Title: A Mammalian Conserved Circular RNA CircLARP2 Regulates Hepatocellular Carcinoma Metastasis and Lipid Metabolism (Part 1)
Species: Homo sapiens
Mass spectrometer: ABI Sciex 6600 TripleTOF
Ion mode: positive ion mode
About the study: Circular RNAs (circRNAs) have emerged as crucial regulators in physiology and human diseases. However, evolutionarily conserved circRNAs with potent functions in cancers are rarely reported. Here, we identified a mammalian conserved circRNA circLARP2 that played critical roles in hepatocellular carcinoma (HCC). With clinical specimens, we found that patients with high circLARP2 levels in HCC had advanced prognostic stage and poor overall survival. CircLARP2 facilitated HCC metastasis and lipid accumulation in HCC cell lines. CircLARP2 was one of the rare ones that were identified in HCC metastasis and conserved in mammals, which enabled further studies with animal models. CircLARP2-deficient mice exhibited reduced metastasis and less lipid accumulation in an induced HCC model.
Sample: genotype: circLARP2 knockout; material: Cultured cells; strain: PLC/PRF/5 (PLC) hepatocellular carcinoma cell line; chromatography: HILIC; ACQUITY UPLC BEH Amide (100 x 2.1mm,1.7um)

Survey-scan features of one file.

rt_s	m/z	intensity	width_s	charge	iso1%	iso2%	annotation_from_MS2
317	966.523	6.7e4	14	-	-	-
317	761.514	3.1e4	16	-	-	-
317	967.022	2.8e4	15	1	15	-
317	597.010	2.1e6	21	1	12	-
317	679.012	1.6e6	20	-	-	-
318	515.007	5.2e6	22	1	10	2
318	433.003	2.8e6	24	-	-	-
318	271.001	4.9e4	27	-	-	-
319	270.001	2.0e5	26	-	-	-
319	649.991	2.5e4	18	-	-	-
319	186.995	1.9e6	28	-	-	-
319	772.994	2.3e4	12	-	-	-
320	104.991	3.6e5	29	-	-	-
323	1030.983	4.8e4	12	-	-	-
324	567.987	3.6e4	17	1	13	-
324	608.990	2.6e4	18	1	16	-
324	772.997	2.3e4	5	-	-	-
325	1112.986	3.8e4	16	1	28	-
325	690.991	2.7e4	14	-	-	-
326	866.977	7.0e4	9	1	21	7
326	948.980	6.4e4	12	1	26	-
326	530.978	3.9e4	13	1	17	-
327	702.971	7.8e4	12	1	17	5
327	784.976	7.8e4	11	1	20	-
327	456.962	5.2e4	11	1	12	5
327	448.974	2.9e4	12	-	-	-
327	202.969	2.3e4	12	1	9	15
328	292.958	9.7e4	9	-	-	-
328	620.970	8.0e4	10	1	15	4
328	374.960	4.1e4	11	1	9	-
329	538.967	8.4e4	10	1	12	4
329	284.970	4.0e4	11	1	9	10
329	226.987	3.2e4	12	-	-	-
330	128.952	9.1e4	9	-	-	-
332	298.025	1.5e5	3	1	7	-
332	321.985	2.3e4	4	-	-	-
333	327.051	1.2e5	3	1	9	-
334	356.076	3.4e5	4	1	9	2
334	134.017	1.9e5	5	1	3	-
334	245.047	7.8e4	4	1	7	-
334	467.104	7.6e4	4	1	12	-
334	578.135	6.5e4	3	1	14	-
334	285.040	4.4e4	4	1	7	-
334	256.979	3.8e4	5	-	-	-
334	234.996	2.2e4	4	-	-	-
334	372.049	2.1e4	3	1	13	-
334	335.092	4.0e4	5	-	-	-
334	620.154	3.0e4	4	1	22	-
334	396.069	2.1e4	4	1	12	-
335	287.068	1.1e5	6	1	8	-
335	398.096	9.6e4	4	-	-	-
335	551.146	2.5e4	4	1	17	4
336	635.190	6.3e4	4	1	24	5
336	440.117	5.5e4	5	1	17	-
336	788.241	3.5e4	4	1	27	-
336	509.123	2.3e4	4	1	26	-
337	132.076	1.6e6	6	1	4	-	C4H10N3O2+
337	329.090	1.7e5	5	1	10	-
337	482.140	1.1e5	4	1	19	3
337	285.126	8.4e4	5	1	12	-
337	263.144	4.9e4	6	1	16	-	C8H19N6O4+
337	460.158	3.8e4	4	1	21	4
337	170.031	3.3e4	8	1	9	9
337	498.114	2.5e4	5	1	22	14
337	154.058	4.3e5	6	1	5	1
337	136.047	3.5e5	6	1	5	-
337	176.039	2.2e5	6	1	6	1
337	307.108	1.6e5	6	1	11	1
337	90.054	9.7e4	7	1	4	-
337	438.176	3.1e4	6	1	22	-
337	192.013	2.3e4	6	1	6	11
337	345.064	2.3e4	5	1	13	11
341	268.996	2.4e4	4	-	-	-
341	128.952	2.4e4	3	-	-	-
341	184.093	5.0e4	5	1	10	-
343	162.112	1.6e6	5	-	-	-	C7H16NO3+
343	118.061	2.0e4	5	1	5	-	C3H8N3O2+
344	164.028	1.0e5	9	1	6	1
345	446.107	9.9e4	8	1	16	4
345	163.113	9.7e4	7	1	9	-
345	305.069	9.0e4	9	1	11	2
345	587.146	3.8e4	6	1	21	4
345	120.064	2.0e5	10	1	5	-	C4H10NO3+
346	335.093	3.7e5	5	1	9	2
346	351.067	1.9e5	6	1	10	7
346	102.054	8.6e4	10	1	5	-
346	146.092	2.1e4	6	1	11	-	4-guanidinobutanoic acid, C5H11N3O2 [M+H]+
347	74.059	1.1e5	10	1	4	-
348	144.101	9.9e4	5	1	8	-
349	197.088	4.6e4	7	1	9	-
349	269.038	4.2e4	4	1	8	-
349	291.020	3.1e4	4	-	-	-
349	173.027	2.2e4	8	1	7	-
350	129.064	3.6e5	6	1	4	1
350	83.059	9.3e4	6	1	4	-
350	175.109	2.4e4	5	1	11	-
351	247.056	4.3e4	6	1	10	-
352	184.072	2.4e4	9	1	5	-	C5H15NO4P+
353	156.076	3.2e4	8	-	-	-
355	261.144	4.1e4	5	1	14	-
